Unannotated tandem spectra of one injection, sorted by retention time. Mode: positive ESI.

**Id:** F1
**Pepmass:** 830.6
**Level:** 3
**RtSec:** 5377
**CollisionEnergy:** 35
  442.8   40
  690.5   85
  712.1   26
  794.7   50
  812.7   100
$$$$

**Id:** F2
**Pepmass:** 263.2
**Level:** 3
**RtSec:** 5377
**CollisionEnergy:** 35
  112.1   4
  113.0   3
  121.1   4
  161.1   3
  165.2   6
  179.4   4
  205.0   7
  219.2   15
  235.5   3
  245.1   100
$$$$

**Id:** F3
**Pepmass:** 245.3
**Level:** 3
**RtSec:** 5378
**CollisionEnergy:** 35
  99.0   28
  119.0   67
  121.2   26
  133.1   12
  147.1   60
  161.3   51
  163.1   75
  174.9   100
  203.4   26
  217.0   10
$$$$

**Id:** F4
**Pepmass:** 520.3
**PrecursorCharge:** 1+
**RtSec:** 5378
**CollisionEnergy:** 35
  184.0   20
  185.1   2
  502.5   100
  503.6   74
$$$$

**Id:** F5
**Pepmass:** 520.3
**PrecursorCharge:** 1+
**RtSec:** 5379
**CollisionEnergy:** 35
  184.0   10
  185.0   7
  186.1   3
  269.9   1
  337.5   2
  503.4   100
  504.5   79
$$$$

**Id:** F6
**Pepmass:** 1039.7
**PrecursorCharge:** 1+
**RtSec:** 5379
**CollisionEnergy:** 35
  443.4   7
  502.4   36
  503.6   23
  520.4   100
  521.4   51
  535.7   4
  623.3   13
  624.5   6
  948.7   4
  981.6   7
$$$$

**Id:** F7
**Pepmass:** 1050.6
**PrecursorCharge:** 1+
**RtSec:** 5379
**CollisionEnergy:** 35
  510.5   21
  576.5   17
  634.0   14
  653.3   9
  779.4   21
  908.2   50
  995.6   100
  1032.3   28
$$$$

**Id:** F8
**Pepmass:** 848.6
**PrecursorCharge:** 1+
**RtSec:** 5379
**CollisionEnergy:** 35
  291.2   53
  690.6   12
  727.2   15
  730.2   100
  730.8   23
  794.8   28
  812.7   91
  830.1   12
  830.8   51
  831.5   38
$$$$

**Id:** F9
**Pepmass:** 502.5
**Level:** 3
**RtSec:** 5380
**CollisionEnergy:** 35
  162.9   2
  175.1   1
  181.0   2
  233.3   1
  245.2   1
  263.6   2
  307.4   1
  443.3   100
  444.3   41
$$$$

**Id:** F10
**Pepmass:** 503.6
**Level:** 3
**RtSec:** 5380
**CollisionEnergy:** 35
  163.0   1
  164.2   1
  179.1   1
  181.0   2
  250.2   3
  262.4   3
  263.1   1
  443.4   30
  444.4   100
$$$$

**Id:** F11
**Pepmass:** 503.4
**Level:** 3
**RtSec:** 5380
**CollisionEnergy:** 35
  153.1   3
  163.0   6
  307.4   3
  309.5   6
  320.3   7
  356.2   3
  386.5   3
  443.3   16
  444.3   100
  445.3   30
$$$$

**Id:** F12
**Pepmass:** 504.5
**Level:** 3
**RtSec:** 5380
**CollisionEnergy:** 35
  154.9   7
  165.2   16
  245.3   10
  320.4   28
  418.4   4
  426.6   9
  444.3   36
  445.4   100
  446.0   5
  476.3   9
$$$$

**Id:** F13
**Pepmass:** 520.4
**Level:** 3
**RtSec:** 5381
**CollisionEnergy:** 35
  183.8   12
  502.5   100
$$$$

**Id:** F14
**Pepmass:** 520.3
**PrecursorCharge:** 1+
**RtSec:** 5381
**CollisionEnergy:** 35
  184.0   22
  185.1   4
  502.4   63
  503.5   100
$$$$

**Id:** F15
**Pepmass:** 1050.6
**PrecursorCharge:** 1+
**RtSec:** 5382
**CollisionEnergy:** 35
  309.3   93
  350.0   33
  575.9   14
  639.6   64
  646.7   100
  719.7   30
  789.5   31
  864.5   28
  909.5   14
  953.0   17
$$$$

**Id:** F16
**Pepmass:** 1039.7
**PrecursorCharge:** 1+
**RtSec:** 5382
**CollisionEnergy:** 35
  292.8   5
  460.9   2
  502.4   26
  503.4   59
  520.4   100
  521.4   100
  535.2   23
  624.3   15
  980.8   5
  982.0   24
$$$$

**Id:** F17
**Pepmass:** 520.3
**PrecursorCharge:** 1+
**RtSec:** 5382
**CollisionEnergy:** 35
  183.9   6
  185.0   9
  186.1   4
  337.5   5
  455.2   2
  502.6   8
  503.6   74
  504.5   100
$$$$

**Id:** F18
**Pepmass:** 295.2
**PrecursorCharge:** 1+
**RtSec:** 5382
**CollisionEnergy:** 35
  135.2   2
  157.0   1
  179.2   4
  225.4   2
  235.2   2
  244.8   2
  259.0   1
  277.1   100
  277.8   1
$$$$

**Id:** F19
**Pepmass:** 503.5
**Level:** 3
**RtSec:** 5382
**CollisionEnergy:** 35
  162.4   1
  181.1   3
  184.1   1
  222.0   1
  264.4   1
  284.2   1
  443.3   14
  444.4   100
$$$$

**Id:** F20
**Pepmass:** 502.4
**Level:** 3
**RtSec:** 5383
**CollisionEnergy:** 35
  163.0   2
  164.1   2
  175.1   4
  182.1   1
  307.5   1
  308.3   2
  319.2   2
  443.3   100
  444.3   55
$$$$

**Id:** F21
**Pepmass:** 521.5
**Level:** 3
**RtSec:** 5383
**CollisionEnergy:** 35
  185.1   6
  392.1   21
  503.5   100
$$$$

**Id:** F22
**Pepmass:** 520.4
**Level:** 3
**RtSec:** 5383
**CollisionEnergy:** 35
  155.3   5
  293.3   7
  502.4   100
$$$$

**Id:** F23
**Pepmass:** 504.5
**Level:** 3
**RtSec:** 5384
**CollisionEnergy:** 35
  176.1   2
  230.5   4
  245.0   3
  263.1   15
  321.5   10
  322.3   2
  358.0   10
  417.0   11
  443.9   9
  445.3   100
$$$$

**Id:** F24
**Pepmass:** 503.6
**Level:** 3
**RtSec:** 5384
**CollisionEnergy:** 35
  155.2   2
  162.8   2
  215.9   2
  236.2   3
  245.3   4
  264.2   5
  309.3   2
  444.2   93
  445.4   100
  486.7   5
$$$$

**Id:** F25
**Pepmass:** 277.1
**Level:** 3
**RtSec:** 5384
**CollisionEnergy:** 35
  120.8   12
  135.1   18
  149.1   25
  163.0   15
  177.1   12
  179.0   100
  207.1   10
  231.2   10
  241.3   14
  259.3   56
$$$$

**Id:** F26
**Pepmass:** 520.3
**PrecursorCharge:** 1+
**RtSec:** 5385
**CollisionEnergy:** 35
  184.0   17
  185.0   3
  502.5   80
  503.5   100
$$$$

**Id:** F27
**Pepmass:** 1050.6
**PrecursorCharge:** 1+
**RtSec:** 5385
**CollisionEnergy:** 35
  402.2   21
  590.7   14
  719.5   47
  720.6   16
  870.7   41
  909.5   100
  1032.7   98
$$$$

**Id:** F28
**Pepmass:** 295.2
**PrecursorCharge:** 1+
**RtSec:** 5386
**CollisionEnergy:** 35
  179.1   2
  259.2   2
  277.1   100
$$$$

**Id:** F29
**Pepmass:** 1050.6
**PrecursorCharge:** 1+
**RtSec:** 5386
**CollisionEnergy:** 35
  439.5   96
  630.6   39
  761.7   100
$$$$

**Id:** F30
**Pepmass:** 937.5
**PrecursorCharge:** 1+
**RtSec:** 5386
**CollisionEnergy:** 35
  336.3   26
  636.6   42
  653.3   48
  744.3   58
  751.7   71
  771.5   27
  857.7   36
  901.0   79
  919.3   64
  920.5   100
$$$$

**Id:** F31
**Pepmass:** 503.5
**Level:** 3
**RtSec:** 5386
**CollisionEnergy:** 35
  163.0   2
  166.8   1
  181.1   4
  249.5   2
  250.2   2
  307.5   2
  308.4   2
  443.3   32
  444.4   100
  485.7   1
$$$$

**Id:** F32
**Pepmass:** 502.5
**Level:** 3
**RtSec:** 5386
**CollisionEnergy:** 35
  162.9   2
  180.9   2
  263.2   3
  289.4   1
  307.4   1
  308.2   1
  443.3   100
  444.4   22
$$$$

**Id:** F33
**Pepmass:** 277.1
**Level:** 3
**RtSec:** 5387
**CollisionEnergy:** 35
  120.9   9
  135.0   17
  137.0   9
  149.1   16
  175.1   7
  179.1   100
  185.3   13
  221.1   8
  241.2   18
  259.2   30
$$$$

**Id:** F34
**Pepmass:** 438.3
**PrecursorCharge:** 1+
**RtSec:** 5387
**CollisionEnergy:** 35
  266.3   5
  284.3   28
  364.4   2
  395.1   3
  420.3   100
$$$$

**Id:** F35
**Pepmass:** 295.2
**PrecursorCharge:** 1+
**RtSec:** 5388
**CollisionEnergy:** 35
  179.1   3
  259.2   2
  277.1   100
$$$$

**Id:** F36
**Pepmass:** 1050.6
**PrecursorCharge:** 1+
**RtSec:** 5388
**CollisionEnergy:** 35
  721.7   18
  758.5   46
  996.8   100
  1008.0   58
  1014.9   25
$$$$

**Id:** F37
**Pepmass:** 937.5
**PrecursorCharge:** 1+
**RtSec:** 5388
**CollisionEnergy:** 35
  439.3   19
  664.6   17
  695.8   20
  863.7   57
  894.3   19
  919.1   100
$$$$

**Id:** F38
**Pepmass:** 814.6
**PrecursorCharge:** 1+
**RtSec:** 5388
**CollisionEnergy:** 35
  269.4   5
  491.1   3
  520.2   2
  591.8   2
  741.3   2
  753.4   5
  754.9   5
  778.4   2
  795.7   8
  796.6   100
$$$$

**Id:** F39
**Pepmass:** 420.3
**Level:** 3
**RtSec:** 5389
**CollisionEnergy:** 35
  266.3   100
$$$$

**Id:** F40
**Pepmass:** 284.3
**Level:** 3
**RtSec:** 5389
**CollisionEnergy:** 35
  98.1   3
  168.2   6
  240.3   17
  266.4   100
$$$$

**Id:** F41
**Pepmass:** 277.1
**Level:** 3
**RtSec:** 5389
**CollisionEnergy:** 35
  121.1   9
  135.2   22
  149.0   14
  179.1   100
  185.1   7
  195.1   7
  217.1   8
  235.2   9
  241.2   11
  259.3   35
$$$$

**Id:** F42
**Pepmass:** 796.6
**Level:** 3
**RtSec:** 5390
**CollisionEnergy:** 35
  453.6   60
  518.1   100
$$$$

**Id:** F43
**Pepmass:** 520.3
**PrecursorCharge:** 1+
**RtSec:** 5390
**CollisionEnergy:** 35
  184.1   16
  502.5   100
$$$$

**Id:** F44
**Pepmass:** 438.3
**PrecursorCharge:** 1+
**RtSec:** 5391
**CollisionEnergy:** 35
  266.4   3
  284.3   28
  364.3   1
  395.2   3
  420.4   100
$$$$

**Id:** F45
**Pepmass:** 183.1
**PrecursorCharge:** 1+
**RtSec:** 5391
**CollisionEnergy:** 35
  110.9   1
  129.0   8
  146.9   50
  164.9   100
$$$$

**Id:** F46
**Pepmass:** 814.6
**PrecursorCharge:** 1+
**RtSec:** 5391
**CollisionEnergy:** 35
  263.8   1
  518.4   1
  673.1   1
  778.8   2
  796.6   100
$$$$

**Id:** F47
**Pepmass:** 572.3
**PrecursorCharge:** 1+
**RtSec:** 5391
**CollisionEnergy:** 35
  213.5   3
  215.2   6
  295.4   6
  313.3   7
  345.1   5
  387.4   43
  405.7   4
  408.8   5
  467.4   6
  554.2   100
$$$$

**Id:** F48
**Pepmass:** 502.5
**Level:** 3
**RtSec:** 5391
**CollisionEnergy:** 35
  163.0   2
  189.1   1
  222.0   2
  263.1   2
  307.4   2
  319.3   2
  443.3   100
$$$$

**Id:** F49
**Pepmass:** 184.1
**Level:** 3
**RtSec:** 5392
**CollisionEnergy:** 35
  59.9   13
  86.0   100
  125.0   71
$$$$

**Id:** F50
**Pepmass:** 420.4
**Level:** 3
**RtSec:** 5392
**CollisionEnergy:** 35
  266.4   100
$$$$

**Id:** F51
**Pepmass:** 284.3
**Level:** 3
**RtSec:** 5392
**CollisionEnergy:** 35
  240.2   8
  266.3   100
$$$$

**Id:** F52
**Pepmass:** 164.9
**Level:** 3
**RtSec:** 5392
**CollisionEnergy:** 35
  80.8   1
  87.0   1
  128.9   22
  146.9   100
$$$$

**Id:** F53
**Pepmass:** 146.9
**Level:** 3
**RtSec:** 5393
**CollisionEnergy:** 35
  68.9   100
  87.0   9
  111.1   12
  128.8   16
$$$$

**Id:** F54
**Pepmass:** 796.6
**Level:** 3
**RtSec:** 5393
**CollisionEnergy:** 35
  518.8   40
  778.5   100
$$$$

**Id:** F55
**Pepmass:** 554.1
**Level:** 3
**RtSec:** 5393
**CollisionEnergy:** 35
  197.0   15
  201.3   23
  215.4   12
  295.4   12
  313.2   88
  357.4   14
  385.3   16
  400.5   22
  467.4   100
  526.6   26
$$$$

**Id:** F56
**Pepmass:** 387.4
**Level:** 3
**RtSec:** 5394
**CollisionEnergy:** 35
  131.1   81
  158.8   46
  163.1   100
  185.3   53
  213.0   69
  249.5   37
  281.5   36
  295.3   32
  337.4   54
  369.2   70
$$$$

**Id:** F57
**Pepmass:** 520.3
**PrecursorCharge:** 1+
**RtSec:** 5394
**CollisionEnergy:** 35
  184.1   15
  502.4   100
$$$$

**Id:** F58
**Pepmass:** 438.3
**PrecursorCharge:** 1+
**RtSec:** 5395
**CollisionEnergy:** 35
  266.4   4
  284.3   34
  364.4   2
  395.1   4
  420.3   100
$$$$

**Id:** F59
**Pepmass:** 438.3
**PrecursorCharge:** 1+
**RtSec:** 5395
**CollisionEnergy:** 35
  266.3   3
  267.4   3
  284.3   31
  285.3   21
  364.4   1
  365.2   2
  395.2   2
  396.2   2
  420.3   100
  421.3   92
$$$$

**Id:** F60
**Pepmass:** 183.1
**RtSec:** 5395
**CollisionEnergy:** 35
  111.0   2
  129.0   9
  146.9   52
  165.0   100
$$$$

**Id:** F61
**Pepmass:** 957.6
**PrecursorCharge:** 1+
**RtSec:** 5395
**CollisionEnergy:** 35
  389.8   100
  807.7   33
$$$$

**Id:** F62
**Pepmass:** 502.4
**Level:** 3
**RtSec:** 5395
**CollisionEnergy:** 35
  245.3   1
  263.1   3
  271.4   1
  307.6   1
  319.4   1
  443.3   100
$$$$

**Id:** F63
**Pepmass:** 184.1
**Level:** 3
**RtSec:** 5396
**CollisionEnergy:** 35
  60.0   6
  85.9   100
  124.9   15
  166.0   5
$$$$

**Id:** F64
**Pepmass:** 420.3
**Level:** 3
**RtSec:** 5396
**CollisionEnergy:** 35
  266.3   100
$$$$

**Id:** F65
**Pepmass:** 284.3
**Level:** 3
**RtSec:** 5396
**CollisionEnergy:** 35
  98.1   10
  111.1   2
  208.3   2
  240.4   41
  264.6   1
  266.4   100
$$$$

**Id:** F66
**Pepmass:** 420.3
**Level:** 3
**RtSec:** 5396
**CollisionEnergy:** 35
  266.4   100
  267.4   4
$$$$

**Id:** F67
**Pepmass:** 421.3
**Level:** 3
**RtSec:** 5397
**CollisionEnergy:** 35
  266.4   27
  267.4   100
$$$$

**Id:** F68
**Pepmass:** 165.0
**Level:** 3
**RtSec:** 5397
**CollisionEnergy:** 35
  68.8   2
  122.8   1
  128.9   18
  146.9   100
$$$$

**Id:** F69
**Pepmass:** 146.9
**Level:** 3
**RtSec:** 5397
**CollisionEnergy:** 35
  68.9   100
  105.8   4
  110.9   16
  129.0   70
$$$$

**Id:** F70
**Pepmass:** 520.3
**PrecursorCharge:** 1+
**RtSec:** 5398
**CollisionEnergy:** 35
  183.9   17
  502.4   100
$$$$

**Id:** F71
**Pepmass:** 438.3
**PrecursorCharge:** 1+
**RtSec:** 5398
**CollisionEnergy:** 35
  266.4   2
  267.4   4
  284.4   23
  285.3   24
  364.4   1
  365.3   1
  395.7   2
  420.3   73
  421.4   100
$$$$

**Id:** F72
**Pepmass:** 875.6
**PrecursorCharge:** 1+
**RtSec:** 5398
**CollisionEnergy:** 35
  284.4   16
  420.6   14
  438.3   100
  531.5   5
  580.3   4
  737.9   7
  785.2   6
  807.1   3
  829.6   7
  857.7   4
$$$$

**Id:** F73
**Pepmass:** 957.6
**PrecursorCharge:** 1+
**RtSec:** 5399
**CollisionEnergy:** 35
  350.9   46
  355.1   64
  377.3   28
  536.1   11
  566.1   82
  683.6   9
  727.4   24
  795.9   40
  838.2   100
$$$$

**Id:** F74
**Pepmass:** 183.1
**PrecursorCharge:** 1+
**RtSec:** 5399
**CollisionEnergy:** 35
  69.0   2
  111.0   2
  129.0   10
  146.9   52
  165.0   100
$$$$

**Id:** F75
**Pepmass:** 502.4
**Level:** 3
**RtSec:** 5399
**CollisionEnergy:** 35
  162.8   4
  179.2   1
  209.3   1
  245.4   3
  256.4   2
  263.4   2
  289.2   1
  443.4   100
$$$$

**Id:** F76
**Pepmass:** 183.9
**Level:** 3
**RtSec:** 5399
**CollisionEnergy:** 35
  59.9   24
  71.0   4
  85.9   100
  124.8   30
  157.1   5
$$$$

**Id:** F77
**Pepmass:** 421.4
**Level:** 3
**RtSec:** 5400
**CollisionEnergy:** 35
  266.4   16
  267.4   100
$$$$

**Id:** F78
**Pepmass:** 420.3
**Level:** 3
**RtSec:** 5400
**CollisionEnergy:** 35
  266.3   100
  267.3   2
$$$$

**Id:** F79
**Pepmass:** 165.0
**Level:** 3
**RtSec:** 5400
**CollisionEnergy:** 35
  68.8   2
  83.1   2
  110.8   3
  123.1   2
  129.0   35
  147.0   100
$$$$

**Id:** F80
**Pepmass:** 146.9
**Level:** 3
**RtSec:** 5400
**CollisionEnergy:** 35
  68.9   100
  111.1   83
  128.7   43
$$$$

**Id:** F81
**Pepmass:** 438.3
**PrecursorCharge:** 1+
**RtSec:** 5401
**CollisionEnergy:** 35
  266.4   2
  267.4   4
  284.3   20
  285.4   25
  365.5   2
  396.3   2
  420.3   64
  421.3   100
$$$$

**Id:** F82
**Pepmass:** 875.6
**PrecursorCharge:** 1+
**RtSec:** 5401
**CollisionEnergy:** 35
  266.3   6
  284.2   4
  420.5   12
  438.3   100
  520.7   2
  615.4   3
  660.6   2
  775.6   2
  856.6   2
  857.7   5
$$$$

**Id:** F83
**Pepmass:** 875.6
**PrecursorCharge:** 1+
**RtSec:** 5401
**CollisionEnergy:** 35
  357.8   8
  438.4   100
  439.4   56
$$$$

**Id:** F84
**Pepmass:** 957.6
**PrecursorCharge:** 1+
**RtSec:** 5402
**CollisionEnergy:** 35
  435.5   91
  455.3   100
  520.2   17
  748.2   31
  885.6   37
  936.9   17
$$$$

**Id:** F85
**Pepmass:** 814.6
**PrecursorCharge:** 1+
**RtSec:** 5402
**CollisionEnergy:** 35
  257.7   2
  494.1   2
  673.5   2
  684.4   2
  754.6   3
  755.4   2
  778.9   2
  795.4   6
  796.5   100
  799.8   2
$$$$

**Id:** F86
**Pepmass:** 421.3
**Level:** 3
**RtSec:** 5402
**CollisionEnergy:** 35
  266.4   19
  267.4   100
$$$$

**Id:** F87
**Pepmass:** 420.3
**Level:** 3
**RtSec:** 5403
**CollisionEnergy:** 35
  266.3   100
$$$$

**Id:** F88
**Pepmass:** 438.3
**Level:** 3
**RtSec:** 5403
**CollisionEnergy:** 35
  156.5   13
  252.7   2
  266.5   10
  284.4   10
  420.4   100
$$$$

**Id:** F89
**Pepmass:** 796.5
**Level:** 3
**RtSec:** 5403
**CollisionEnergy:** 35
  582.7   100
$$$$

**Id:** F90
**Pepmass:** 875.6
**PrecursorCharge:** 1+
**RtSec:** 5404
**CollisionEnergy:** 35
  266.6   2
  284.5   4
  420.5   7
  438.3   100
  506.6   2
  567.9   1
  660.6   2
  783.8   2
  846.7   3
$$$$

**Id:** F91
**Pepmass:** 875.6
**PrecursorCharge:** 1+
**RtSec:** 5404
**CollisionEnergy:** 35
  266.6   13
  284.5   6
  285.4   6
  365.1   7
  420.4   18
  421.5   10
  438.3   100
  439.4   43
  448.3   7
  661.2   6
$$$$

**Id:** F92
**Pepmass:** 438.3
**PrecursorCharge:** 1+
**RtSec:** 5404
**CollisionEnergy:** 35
  267.4   2
  268.3   1
  284.3   7
  285.3   23
  286.5   7
  365.3   1
  397.2   1
  421.3   100
  422.4   38
$$$$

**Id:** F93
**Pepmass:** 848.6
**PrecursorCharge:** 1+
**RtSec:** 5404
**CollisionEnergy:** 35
  672.5   23
  690.7   65
  712.6   8
  730.6   50
  794.5   32
  812.4   69
  813.1   11
  826.9   16
  830.5   100
  831.3   27
$$$$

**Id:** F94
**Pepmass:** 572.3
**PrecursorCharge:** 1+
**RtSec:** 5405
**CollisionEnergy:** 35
  202.9   3
  231.2   4
  295.4   4
  313.2   10
  387.3   34
  400.4   6
  420.4   4
  467.4   27
  485.3   5
  554.3   100
$$$$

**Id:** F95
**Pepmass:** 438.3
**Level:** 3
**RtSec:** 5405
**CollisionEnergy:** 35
  248.9   3
  266.3   6
  284.4   58
  364.6   3
  395.1   4
  420.3   100
$$$$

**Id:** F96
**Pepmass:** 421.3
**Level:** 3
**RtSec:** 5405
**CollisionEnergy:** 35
  266.3   18
  267.4   100
$$$$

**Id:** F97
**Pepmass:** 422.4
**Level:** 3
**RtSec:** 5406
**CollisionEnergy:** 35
  266.3   46
  267.4   41
  268.3   100
  324.5   1
$$$$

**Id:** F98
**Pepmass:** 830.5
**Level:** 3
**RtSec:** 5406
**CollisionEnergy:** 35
  746.8   26
  812.7   100
$$$$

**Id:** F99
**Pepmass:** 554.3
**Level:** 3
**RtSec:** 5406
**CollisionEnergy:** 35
  227.3   4
  285.3   16
  313.4   34
  387.5   9
  400.3   21
  425.5   7
  446.0   6
  454.4   4
  467.3   100
  526.6   6
$$$$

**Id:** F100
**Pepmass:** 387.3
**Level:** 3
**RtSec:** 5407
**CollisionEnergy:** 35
  225.4   82
  295.3   51
  313.4   100
$$$$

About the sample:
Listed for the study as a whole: food metagenome, blank sample
Instrument: LTQ-FT (Thermo Fisher Scientific)
Sample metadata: food: Pork hum; organism: food metagenome
Dataset: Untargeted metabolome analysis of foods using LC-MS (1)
